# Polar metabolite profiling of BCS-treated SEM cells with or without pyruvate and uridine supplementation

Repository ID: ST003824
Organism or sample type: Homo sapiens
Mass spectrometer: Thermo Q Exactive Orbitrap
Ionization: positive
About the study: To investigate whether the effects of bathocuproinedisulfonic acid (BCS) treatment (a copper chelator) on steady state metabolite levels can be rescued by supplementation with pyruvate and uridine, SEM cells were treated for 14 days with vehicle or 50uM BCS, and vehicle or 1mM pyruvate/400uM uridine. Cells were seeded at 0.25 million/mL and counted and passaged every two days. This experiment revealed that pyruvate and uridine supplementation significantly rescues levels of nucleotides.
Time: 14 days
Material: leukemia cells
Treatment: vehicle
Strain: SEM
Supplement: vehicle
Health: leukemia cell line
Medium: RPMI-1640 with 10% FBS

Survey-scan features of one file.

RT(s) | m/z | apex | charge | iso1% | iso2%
853 | 187.131 | 7.4e4 | - | - | -
854 | 828.084 | 9.8e4 | - | - | -
854 | 580.951 | 7.4e4 | - | - | -
854 | 157.108 | 6.0e4 | - | - | -
854 | 157.133 | 5.8e4 | - | - | -
854 | 253.179 | 5.4e4 | - | - | -
856 | 779.511 | 8.6e4 | - | - | -
856 | 621.312 | 6.5e4 | - | - | -
856 | 175.059 | 4.8e4 | - | - | -
857 | 539.992 | 6.7e4 | - | - | -
859 | 256.175 | 5.4e4 | - | - | -
859 | 187.096 | 4.2e4 | - | - | -
865 | 113.107 | 3.3e5 | - | - | -
867 | 428.034 | 4.2e4 | - | - | -
871 | 745.940 | 4.5e4 | 1 | 37 | -
873 | 723.970 | 7.4e4 | - | - | -
874 | 141.138 | 8.1e4 | - | - | -
877 | 189.134 | 1.3e5 | - | - | -
881 | 521.063 | 1.1e5 | 1 | 21 | -
887 | 184.180 | 1.1e5 | - | - | -
887 | 714.803 | 5.2e4 | - | - | -
888 | 142.948 | 4.0e4 | - | - | -
891 | 164.067 | 1.8e5 | - | - | -
891 | 617.942 | 4.3e4 | - | - | -
896 | 431.382 | 4.3e4 | - | - | -
898 | 89.107 | 1.5e5 | - | - | -
902 | 827.748 | 3.9e4 | - | - | -
904 | 111.091 | 3.0e5 | - | - | -
904 | 72.081 | 2.0e5 | - | - | -
904 | 296.044 | 4.8e4 | - | - | -
904 | 168.138 | 4.0e4 | - | - | -
905 | 174.204 | 8.4e4 | - | - | -
905 | 621.313 | 3.8e4 | - | - | -
912 | 262.887 | 4.8e4 | - | - | -
913 | 257.932 | 1.3e5 | - | - | -
913 | 125.038 | 4.1e4 | - | - | -
919 | 456.936 | 1.5e5 | 1 | 19 | -
919 | 436.339 | 4.4e4 | 1 | 33 | -
921 | 429.998 | 1.0e5 | - | - | -
921 | 134.056 | 8.8e4 | - | - | -
922 | 284.196 | 7.1e4 | - | - | -
922 | 434.954 | 6.5e4 | - | - | -
926 | 116.045 | 1.6e5 | - | - | -
929 | 170.117 | 5.7e4 | - | - | -
938 | 180.044 | 6.0e4 | - | - | -
952 | 798.991 | 7.1e4 | 1 | 31 | -
972 | 346.980 | 3.7e4 | - | - | -
980 | 311.944 | 5.6e4 | - | - | -
980 | 141.051 | 3.8e4 | - | - | -
985 | 139.075 | 4.0e4 | - | - | -
985 | 828.418 | 4.0e4 | - | - | -
989 | 158.165 | 3.9e5 | - | - | -
989 | 176.103 | 8.9e4 | - | - | -
996 | 274.993 | 5.5e4 | - | - | -
996 | 82.013 | 4.5e4 | - | - | -
999 | 176.139 | 3.8e4 | - | - | -
1002 | 159.168 | 4.1e4 | - | - | -
1002 | 420.998 | 3.8e4 | - | - | -
1005 | 709.928 | 5.7e4 | - | - | -
1010 | 452.879 | 6.1e4 | - | - | -
1011 | 375.935 | 7.0e4 | - | - | -
1013 | 164.103 | 7.7e4 | - | - | -
1014 | 182.165 | 5.3e4 | - | - | -
1018 | 351.935 | 9.9e4 | - | - | -
1018 | 378.898 | 4.3e4 | - | - | -
1019 | 233.967 | 5.2e4 | - | - | -
1029 | 367.092 | 5.1e4 | - | - | -
1032 | 274.944 | 4.2e4 | - | - | -
1033 | 221.016 | 4.7e4 | - | - | -
1036 | 198.000 | 6.1e4 | - | - | -
1041 | 710.071 | 4.4e4 | - | - | -
1043 | 273.959 | 4.9e4 | - | - | -
1044 | 143.039 | 1.6e5 | - | - | -
1046 | 197.016 | 7.6e4 | - | - | -
1046 | 297.959 | 6.7e4 | - | - | -
1049 | 374.901 | 1.6e5 | - | - | -
1049 | 438.839 | 4.5e4 | - | - | -
1050 | 161.050 | 6.8e4 | - | - | -
1052 | 440.941 | 6.3e4 | - | - | -
1052 | 119.039 | 3.9e4 | - | - | -
1055 | 296.924 | 9.5e4 | - | - | -
1057 | 186.944 | 1.1e5 | - | - | -
1057 | 218.948 | 5.4e4 | - | - | -
1057 | 462.924 | 5.1e4 | - | - | -
1057 | 177.054 | 4.5e4 | - | - | -
1057 | 164.930 | 3.9e4 | - | - | -
1057 | 400.854 | 3.9e4 | - | - | -
1058 | 226.936 | 8.0e4 | - | - | -
1058 | 290.883 | 7.0e4 | - | - | -
1058 | 362.896 | 6.1e4 | - | - | -
1058 | 356.854 | 4.9e4 | - | - | -
1058 | 374.855 | 4.6e4 | - | - | -
1058 | 396.846 | 4.0e4 | - | - | -
1060 | 398.870 | 4.0e4 | - | - | -
1064 | 211.096 | 4.8e4 | - | - | -
1064 | 328.010 | 4.1e4 | - | - | -
1066 | 140.971 | 2.5e5 | - | - | -
1067 | 308.884 | 8.3e4 | - | - | -
1067 | 484.842 | 7.6e4 | - | - | -
1069 | 84.963 | 2.3e5 | - | - | -
1069 | 378.903 | 7.0e4 | - | - | -
1070 | 226.904 | 1.8e5 | - | - | -
1070 | 202.921 | 1.2e5 | - | - | -
1072 | 91.420 | 8.3e4 | - | - | -
1073 | 286.927 | 1.8e5 | - | - | -
1073 | 292.907 | 1.2e5 | - | - | -
1073 | 250.177 | 9.8e4 | - | - | -
1075 | 542.321 | 2.3e5 | - | - | -
1075 | 173.078 | 2.2e5 | - | - | -
1075 | 817.714 | 2.2e5 | - | - | -
1075 | 128.939 | 2.1e5 | - | - | -
1075 | 128.970 | 2.0e5 | - | - | -
1075 | 234.819 | 2.0e5 | - | - | -
1075 | 719.798 | 1.9e5 | - | - | -
1075 | 185.114 | 1.8e5 | - | - | -
1075 | 750.795 | 1.7e5 | - | - | -
1075 | 273.167 | 1.5e5 | - | - | -
1075 | 84.969 | 1.3e5 | - | - | -
1075 | 331.207 | 1.3e5 | - | - | -
1075 | 89.416 | 1.2e5 | - | - | -
1075 | 82.527 | 1.1e5 | - | - | -
1076 | 292.875 | 5.2e5 | - | - | -
1076 | 624.324 | 3.6e5 | 2 | 49 | -
1076 | 332.867 | 3.2e5 | - | - | -
1076 | 845.266 | 2.7e5 | 2 | 84 | -
1076 | 761.285 | 2.6e5 | - | - | -
1076 | 834.280 | 2.6e5 | - | - | -
1076 | 235.013 | 2.5e5 | - | - | -
1076 | 466.853 | 2.4e5 | - | - | -
1076 | 527.885 | 2.3e5 | - | - | -
1076 | 659.271 | 2.1e5 | - | - | -
1076 | 812.297 | 1.8e5 | - | - | -
1076 | 421.868 | 1.7e5 | - | - | -
1076 | 275.032 | 1.6e5 | - | - | -
1076 | 104.008 | 1.6e5 | - | - | -
1076 | 199.169 | 1.3e5 | - | - | -
1076 | 341.046 | 1.2e5 | - | - | -
1076 | 250.891 | 1.2e5 | - | - | -
1076 | 75.199 | 1.2e5 | - | - | -
1076 | 70.315 | 1.2e5 | - | - | -
1076 | 79.646 | 8.1e4 | - | - | -
1078 | 169.949 | 4.7e5 | - | - | -
1078 | 316.919 | 4.2e5 | - | - | -
1078 | 823.290 | 3.8e5 | - | - | -
1078 | 697.314 | 3.8e5 | - | - | -
1078 | 842.791 | 3.6e5 | - | - | -
1078 | 426.866 | 3.5e5 | - | - | -
1078 | 837.715 | 3.5e5 | - | - | -
1078 | 170.950 | 3.0e5 | - | - | -
1078 | 594.829 | 2.8e5 | - | - | -
1078 | 679.265 | 2.7e5 | - | - | -
1078 | 866.715 | 2.6e5 | - | - | -
1078 | 898.251 | 2.6e5 | - | - | -
1078 | 248.930 | 2.5e5 | - | - | -
1078 | 792.286 | 2.3e5 | 2 | 85 | -
1078 | 180.963 | 2.3e5 | - | - | -
1078 | 168.938 | 2.2e5 | - | - | -
1078 | 553.312 | 2.1e5 | - | - | -
1078 | 646.307 | 2.1e5 | - | - | -
1078 | 604.319 | 2.0e5 | - | - | -
1078 | 668.290 | 2.0e5 | - | - | -
1078 | 438.830 | 1.8e5 | - | - | -
1078 | 142.966 | 1.7e5 | - | - | -
1078 | 613.333 | 1.6e5 | - | - | -
1078 | 72.757 | 1.6e5 | - | - | -
1078 | 317.914 | 1.5e5 | - | - | -
1078 | 634.842 | 1.4e5 | - | - | -
1078 | 91.420 | 1.3e5 | - | - | -
1078 | 77.641 | 1.3e5 | - | - | -
1078 | 544.843 | 1.2e5 | - | - | -
1078 | 84.531 | 1.2e5 | - | - | -
1078 | 210.942 | 1.1e5 | - | - | -
1078 | 82.088 | 1.1e5 | - | - | -
1079 | 778.820 | 5.1e5 | - | - | -
1079 | 157.083 | 4.7e5 | - | - | -
1079 | 908.740 | 4.6e5 | - | - | -
1079 | 979.759 | 4.4e5 | - | - | -
1079 | 721.771 | 3.8e5 | - | - | -
1079 | 84.963 | 3.6e5 | - | - | -
1079 | 773.747 | 3.4e5 | - | - | -
1079 | 497.854 | 3.4e5 | - | - | -
1079 | 960.248 | 3.3e5 | - | - | -
1079 | 994.695 | 2.8e5 | - | - | -
1079 | 398.838 | 2.7e5 | - | - | -
1079 | 728.315 | 2.5e5 | - | - | -
1079 | 876.267 | 2.5e5 | - | - | -
1079 | 606.291 | 2.3e5 | - | - | -
1079 | 442.898 | 2.2e5 | - | - | -
1079 | 77.642 | 2.2e5 | - | - | -
1079 | 504.802 | 2.1e5 | - | - | -
1079 | 949.257 | 2.0e5 | 2 | 83 | -
1079 | 408.867 | 1.9e5 | - | - | -
1079 | 753.737 | 1.9e5 | - | - | -
1079 | 582.336 | 1.7e5 | - | - | -
1079 | 814.268 | 1.6e5 | - | - | -
1079 | 209.972 | 1.4e5 | - | - | -
1079 | 80.084 | 1.3e5 | - | - | -
1079 | 215.124 | 1.1e5 | - | - | -
1079 | 93.863 | 7.3e4 | - | - | -
1081 | 970.738 | 5.8e5 | - | - | -
1081 | 897.750 | 5.6e5 | - | - | -
1081 | 572.801 | 5.4e5 | - | - | -
1081 | 751.764 | 4.9e5 | - | - | -
1081 | 877.738 | 4.9e5 | - | - | -
1081 | 981.731 | 4.8e5 | - | - | -
1081 | 888.733 | 4.8e5 | - | - | -
1081 | 398.882 | 4.1e5 | - | - | -
1081 | 815.740 | 4.0e5 | - | - | -
1081 | 758.810 | 3.7e5 | - | - | -
1081 | 846.735 | 3.6e5 | - | - | -
1081 | 73.196 | 3.6e5 | - | - | -
1081 | 332.914 | 3.2e5 | - | - | -
1081 | 899.722 | 3.2e5 | - | - | -
1081 | 918.261 | 3.0e5 | - | - | -
1081 | 857.727 | 2.8e5 | - | - | -
1081 | 992.722 | 2.8e5 | - | - | -
1081 | 688.296 | 2.7e5 | - | - | -
1081 | 844.714 | 2.7e5 | - | - | -
1081 | 940.245 | 2.6e5 | - | - | -
1081 | 519.821 | 2.4e5 | - | - | -
1081 | 888.699 | 2.3e5 | - | - | -
1081 | 75.200 | 2.3e5 | - | - | -
1081 | 356.912 | 2.2e5 | - | - | -
1081 | 102.974 | 2.1e5 | - | - | -
1081 | 520.338 | 1.9e5 | - | - | -
1081 | 464.854 | 1.8e5 | - | - | -
1081 | 86.974 | 1.6e5 | - | - | -
1081 | 425.285 | 1.5e5 | - | - | -
1081 | 80.085 | 1.5e5 | - | - | -
1081 | 441.295 | 1.3e5 | - | - | -
1081 | 732.248 | 1.3e5 | - | - | -
1081 | 85.219 | 1.1e5 | - | - | -
1081 | 540.347 | 1.0e5 | - | - | -
1082 | 793.758 | 5.5e5 | - | - | -
1082 | 526.830 | 5.4e5 | - | - | -
1082 | 674.829 | 4.6e5 | - | - | -
1082 | 739.307 | 4.1e5 | 2 | 80 | -
1082 | 404.884 | 3.8e5 | - | - | -
1082 | 666.317 | 3.7e5 | - | - | -
1082 | 961.720 | 3.2e5 | - | - | -
1082 | 921.706 | 3.0e5 | - | - | -
1082 | 655.326 | 3.0e5 | - | - | -
1082 | 70.753 | 2.9e5 | - | - | -
1082 | 438.877 | 2.8e5 | - | - | -
1082 | 708.305 | 2.8e5 | 2 | 85 | -
1082 | 719.297 | 2.4e5 | - | - | -
1082 | 593.327 | 2.3e5 | - | - | -
1082 | 635.316 | 2.3e5 | - | - | -
1082 | 72.757 | 2.2e5 | - | - | -
1082 | 868.720 | 2.2e5 | - | - | -
1082 | 943.679 | 2.1e5 | - | - | -
1082 | 169.979 | 1.9e5 | - | - | -
1082 | 890.702 | 1.6e5 | - | - | -
1082 | 294.872 | 1.6e5 | - | - | -
1082 | 266.943 | 1.3e5 | - | - | -
1082 | 100.752 | 1.3e5 | - | - | -
1083 | 234.907 | 5.9e5 | - | - | -
1083 | 274.897 | 5.7e5 | - | - | -
1083 | 937.771 | 5.6e5 | - | - | -
1083 | 539.846 | 5.0e5 | - | - | -
1083 | 941.710 | 4.8e5 | - | - | -
1083 | 972.712 | 4.8e5 | - | - | -
1083 | 889.738 | 4.6e5 | - | - | -
1083 | 784.728 | 3.9e5 | - | - | -
1083 | 689.767 | 3.8e5 | - | - | -
1083 | 113.107 | 3.2e5 | - | - | -
1083 | 422.883 | 3.2e5 | - | - | -
1083 | 930.723 | 3.1e5 | - | - | -
1083 | 413.264 | 2.8e5 | - | - | -
1083 | 250.948 | 2.7e5 | - | - | -
1083 | 234.901 | 2.5e5 | - | - | -
1083 | 803.278 | 2.5e5 | - | - | -
1083 | 647.778 | 2.5e5 | - | - | -
1083 | 274.889 | 2.4e5 | - | - | -
1083 | 372.906 | 2.3e5 | - | - | -
1083 | 750.293 | 2.3e5 | - | - | -
1083 | 929.252 | 2.2e5 | 2 | 167 | -
1083 | 730.288 | 2.1e5 | - | - | -
1083 | 822.736 | 2.0e5 | - | - | -
1083 | 462.876 | 1.9e5 | - | - | -
1083 | 171.099 | 1.9e5 | - | - | -
1083 | 316.905 | 1.3e5 | - | - | -
1083 | 77.639 | 1.2e5 | - | - | -
1085 | 128.946 | 5.5e5 | - | - | -
1085 | 593.829 | 5.1e5 | - | - | -
1085 | 601.844 | 4.9e5 | - | - | -
1085 | 919.732 | 4.1e5 | - | - | -
1085 | 477.844 | 4.0e5 | - | - | -
1085 | 700.760 | 3.9e5 | - | - | -
1085 | 128.962 | 3.6e5 | - | - | -
1085 | 835.751 | 3.5e5 | - | - | -
1085 | 213.145 | 3.2e5 | - | - | -
1085 | 615.306 | 2.9e5 | - | - | -
1085 | 781.295 | 2.8e5 | - | - | -
1085 | 302.904 | 2.7e5 | - | - | -
1085 | 865.276 | 2.7e5 | - | - | -
1085 | 340.897 | 2.6e5 | - | - | -
1085 | 234.933 | 2.6e5 | - | - | -
1085 | 532.832 | 2.5e5 | - | - | -
1085 | 772.276 | 2.2e5 | 2 | 100 | -
1085 | 686.323 | 2.1e5 | - | - | -
1085 | 235.011 | 2.1e5 | - | - | -
1085 | 827.736 | 2.0e5 | - | - | -
1085 | 446.812 | 2.0e5 | - | - | -
1085 | 128.926 | 1.9e5 | - | - | -
1085 | 239.088 | 1.9e5 | - | - | -
1085 | 722.773 | 1.8e5 | - | - | -
1085 | 275.028 | 1.5e5 | - | - | -
1085 | 128.979 | 1.4e5 | - | - | -
1085 | 971.240 | 1.3e5 | - | - | -
1085 | 595.300 | 1.3e5 | - | - | -
1085 | 178.122 | 1.2e5 | - | - | -
1086 | 907.771 | 3.7e5 | - | - | -
1086 | 435.852 | 3.6e5 | - | - | -
1086 | 320.902 | 3.3e5 | - | - | -
1086 | 983.702 | 3.0e5 | - | - | -
1086 | 528.853 | 3.0e5 | - | - | -
1086 | 795.729 | 2.7e5 | - | - | -
1086 | 657.298 | 2.5e5 | - | - | -
1086 | 926.779 | 2.5e5 | - | - | -
1086 | 128.943 | 2.5e5 | - | - | -
1086 | 413.857 | 2.4e5 | - | - | -
1086 | 466.884 | 2.3e5 | - | - | -
1086 | 128.964 | 2.2e5 | - | - | -
1086 | 770.303 | 2.0e5 | - | - | -
1086 | 885.787 | 1.7e5 | - | - | -
1086 | 79.021 | 8.1e4 | - | - | -
1088 | 765.732 | 3.7e5 | 1 | 35 | -
1088 | 465.883 | 3.6e5 | - | - | -
1088 | 84.963 | 3.3e5 | - | - | -
1088 | 102.055 | 2.4e5 | - | - | -
1088 | 298.921 | 1.9e5 | - | - | -
1088 | 677.304 | 1.8e5 | - | - | -
1088 | 559.852 | 1.6e5 | - | - | -
1088 | 342.894 | 1.3e5 | - | - | -
1089 | 234.076 | 3.4e5 | - | - | -
1089 | 633.845 | 2.7e5 | 1 | 55 | -
1089 | 854.286 | 1.8e5 | - | - | -
1089 | 862.802 | 1.6e5 | - | - | -
1089 | 115.123 | 1.5e5 | - | - | -
1089 | 951.732 | 1.5e5 | - | - | -
1089 | 212.032 | 1.4e5 | - | - | -
1089 | 421.868 | 1.3e5 | - | - | -
1089 | 308.884 | 9.5e4 | - | - | -
1091 | 331.000 | 1.4e5 | - | - | -
1091 | 331.207 | 8.2e4 | - | - | -
1092 | 381.901 | 1.3e5 | - | - | -
1092 | 149.117 | 1.1e5 | - | - | -
1094 | 261.130 | 1.7e5 | - | - | -
1094 | 484.893 | 1.5e5 | - | - | -
1094 | 186.944 | 1.1e5 | - | - | -
1094 | 123.055 | 8.4e4 | - | - | -
1094 | 352.898 | 6.8e4 | - | - | -
1094 | 374.855 | 6.0e4 | - | - | -
1095 | 149.059 | 1.4e5 | - | - | -
1095 | 150.026 | 1.2e5 | - | - | -
1095 | 202.921 | 1.2e5 | - | - | -
1095 | 128.973 | 1.0e5 | - | - | -
1095 | 117.091 | 8.9e4 | - | - | -
1095 | 73.064 | 8.6e4 | - | - | -
1095 | 371.313 | 5.3e4 | - | - | -
1097 | 313.142 | 1.5e5 | - | - | -
1097 | 119.089 | 1.1e5 | - | - | -
1097 | 174.204 | 8.8e4 | - | - | -
1097 | 292.907 | 7.2e4 | - | - | -
1098 | 128.915 | 3.5e5 | - | - | -
1098 | 172.152 | 9.1e4 | - | - | -
1098 | 484.841 | 8.2e4 | - | - | -
1098 | 162.953 | 7.6e4 | - | - | -
1098 | 234.823 | 7.1e4 | - | - | -
1098 | 161.164 | 7.0e4 | - | - | -
1098 | 80.049 | 4.1e4 | - | - | -
1100 | 101.071 | 7.1e4 | - | - | -
1100 | 167.106 | 5.9e4 | - | - | -
1100 | 537.164 | 5.0e4 | - | - | -
1100 | 183.101 | 4.9e4 | - | - | -
1100 | 434.332 | 4.7e4 | - | - | -
1100 | 330.007 | 4.5e4 | - | - | -
1101 | 630.778 | 1.6e5 | - | - | -
1101 | 652.762 | 1.5e5 | - | - | -
1101 | 136.062 | 1.1e5 | - | - | -
1101 | 163.075 | 1.0e5 | - | - | -
1101 | 820.725 | 8.0e4 | - | - | -
1101 | 536.164 | 7.7e4 | - | - | -
1101 | 780.703 | 7.3e4 | - | - | -
1101 | 280.161 | 7.2e4 | - | - | -
1101 | 218.110 | 6.5e4 | - | - | -
1101 | 239.127 | 6.2e4 | - | - | -
1101 | 732.796 | 5.6e4 | - | - | -
1101 | 970.647 | 4.8e4 | - | - | -
1101 | 181.122 | 4.4e4 | - | - | -
1103 | 568.780 | 3.4e5 | - | - | -
1103 | 674.739 | 2.1e5 | - | - | -
1103 | 330.875 | 2.0e5 | - | - | -
1103 | 171.138 | 1.3e5 | - | - | -
1103 | 692.776 | 1.3e5 | - | - | -
1103 | 736.742 | 1.2e5 | - | - | -
1103 | 670.799 | 1.2e5 | - | - | -
1103 | 798.741 | 8.3e4 | - | - | -
1103 | 237.169 | 7.3e4 | - | - | -
